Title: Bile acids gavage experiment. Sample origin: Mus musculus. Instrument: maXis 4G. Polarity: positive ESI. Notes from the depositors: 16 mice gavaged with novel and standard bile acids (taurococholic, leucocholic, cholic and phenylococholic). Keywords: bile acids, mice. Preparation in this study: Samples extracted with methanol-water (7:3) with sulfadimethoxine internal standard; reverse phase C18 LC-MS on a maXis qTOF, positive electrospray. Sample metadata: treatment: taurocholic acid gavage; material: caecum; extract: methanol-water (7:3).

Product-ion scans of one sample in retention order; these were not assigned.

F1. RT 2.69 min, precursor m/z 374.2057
big peaks [above 50% of base peak]: 86.1024; 147.1148; 157.1358; 167.0826; 268.1283. mid-size peaks [10-50%]: 84.0856; 102.0582; 104.0570; 110.0740; 116.0752; 129.1045; 130.0903; 136.0773; 139.0883; 141.1068; 157.0987; 158.0976; 169.0990; 173.1284; 175.1170; 185.0928; 185.1268; 189.0852; 201.1246; 205.1009; 226.1184; 278.1524; 286.1396.

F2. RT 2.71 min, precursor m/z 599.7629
big peaks [above 50% of base peak]: 136.0785; 348.1174. mid-size peaks [10-50%]: 203.0664; 235.1447; 366.1282; 465.1944. small peaks [below 10%]: 137.0826; 147.1183; 175.0707; 185.0558; 234.1445; 236.1468; 251.0982; 263.1395; 320.1252; 338.1340; 344.1906; 345.1893; 349.1207; 362.2001; 367.1300; 373.1336; 433.2295; 437.2039; 466.1991; 562.2780; 597.2747; 599.7594.

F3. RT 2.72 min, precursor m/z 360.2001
big peaks [above 50% of base peak]: 147.1156; 173.1287; 200.1284. mid-size peaks [10-50%]: 86.1008; 110.0707; 116.0744; 120.0843; 129.1062; 130.0890; 136.0809; 164.1077; 171.0768; 175.1170; 181.1006; 183.1490; 187.0701; 201.1264; 203.1011; 204.1321; 215.1368; 217.0790; 218.1402; 229.1543; 231.1036; 237.1210; 244.1641; 246.1824; 307.1663.

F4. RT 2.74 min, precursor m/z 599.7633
big peaks [above 50% of base peak]: 136.0789; 366.1281. mid-size peaks [10-50%]: 137.0791; 175.0747; 178.0739; 203.0680; 234.1440; 348.1166; 349.1200; 362.2007; 367.1316; 465.2002. small peaks [below 10%]: 130.0887; 147.1120; 185.0565; 186.0835; 189.0884; 201.1216; 213.1246; 235.1431; 251.1036; 263.1386; 297.1198; 302.1037; 320.1236; 338.1350; 373.1375; 597.2732.

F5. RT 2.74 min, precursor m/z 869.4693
big peaks [above 50% of base peak]: 869.4772. mid-size peaks [10-50%]: 325.1885; 568.3430; 626.3168. small peaks [below 10%]: 138.0588; 166.0914; 168.0688; 204.0875; 213.1245; 228.0906; 230.0858; 242.1545; 244.1742; 255.1393; 303.1238; 341.1803; 358.1936; 359.2033; 399.1863; 432.1758; 444.2381; 451.1709; 469.1461; 508.2023; 569.3501; 575.2545; 851.4515; 866.4665.

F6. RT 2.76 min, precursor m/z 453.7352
big peaks [above 50% of base peak]: 120.0842; 129.1057; 233.1673. mid-size peaks [10-50%]: 110.0753; 130.0884; 136.0767; 147.0794; 147.1140; 157.0995; 159.0779; 183.1513; 185.1697; 187.0721; 187.1079; 195.1150; 207.1124; 226.1212; 227.1011; 240.1023; 244.1346; 245.1139; 261.1559; 276.1337; 284.1663; 358.2096; 372.1880; 389.2086; 402.1640.

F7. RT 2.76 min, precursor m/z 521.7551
big peaks [above 50% of base peak]: 136.0780. mid-size peaks [10-50%]: 116.0822; 129.1051; 130.0892; 137.0820; 147.1168; 173.0922; 173.1285; 175.1226; 182.0807; 210.1105; 215.1368; 223.1078; 225.1213; 229.1557; 231.1098; 234.1423; 241.1198; 244.1271; 251.1012; 258.1008; 267.1554; 274.0971; 288.1242; 315.1392; 373.1673; 403.2178; 404.2206.

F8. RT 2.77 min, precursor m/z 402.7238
big peaks [above 50% of base peak]: 110.0756; 136.0782. mid-size peaks [10-50%]: 84.0874; 86.1018; 102.0597; 120.0845; 129.1068; 130.0525; 130.0880; 143.1251; 147.1151; 165.0569; 167.0904; 173.0928; 175.1201; 182.0834; 187.1453; 195.0928; 197.1276; 209.1382; 215.1392; 234.0984; 248.1137; 252.1077; 262.1412; 309.1302; 352.1762; 380.1661.

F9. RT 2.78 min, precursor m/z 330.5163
big peaks [above 50% of base peak]: 84.0869; 110.0758; 175.1205; 201.1239. mid-size peaks [10-50%]: 84.0506; 86.1019; 102.0600; 115.0891; 116.0744; 120.0852; 129.1062; 130.0679; 130.0898; 136.0779; 140.0721; 156.0773; 158.0941; 159.0922; 167.0862; 173.0981; 173.1322; 183.1152; 183.1497; 185.0961; 203.1023; 218.1493; 243.1375; 272.1713.

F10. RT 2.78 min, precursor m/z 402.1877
big peaks [above 50% of base peak]: 110.0757; 136.0785. mid-size peaks [10-50%]: 86.1015; 102.0601; 116.0721; 129.1081; 130.0885; 143.1213; 147.1164; 157.0969; 165.0556; 169.0980; 171.1159; 175.1187; 185.1250; 185.1683; 186.1261; 187.1071; 187.1428; 195.0883; 197.1305; 201.1232; 207.1176; 209.1375; 215.1392; 217.0891; 237.1305; 352.1786.

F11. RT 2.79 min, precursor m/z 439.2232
big peaks [above 50% of base peak]: 84.0845; 110.0745; 120.0829; 129.1046; 130.0891; 136.0795; 166.0889; 173.1286; 175.1230; 201.1279; 215.1381; 278.1585; 437.1726. mid-size peaks [10-50%]: 104.0590; 143.1180; 147.1126; 155.0798; 156.0770; 159.1138; 173.0938; 185.0593; 197.1285; 203.1062; 217.0805; 227.1048; 244.0894; 356.1409; 421.1916.

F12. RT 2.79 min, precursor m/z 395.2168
big peaks [above 50% of base peak]: 136.0785; 147.1160. mid-size peaks [10-50%]: 102.0599; 110.0719; 113.0755; 120.0864; 129.1059; 130.0885; 138.0966; 140.0744; 155.0846; 156.0815; 173.1300; 175.1186; 187.0728; 187.1084; 197.1292; 212.1040; 218.1507; 226.1543; 235.1423; 244.1631; 248.1589; 254.1479; 263.1371; 283.1451; 283.1791; 382.2094.
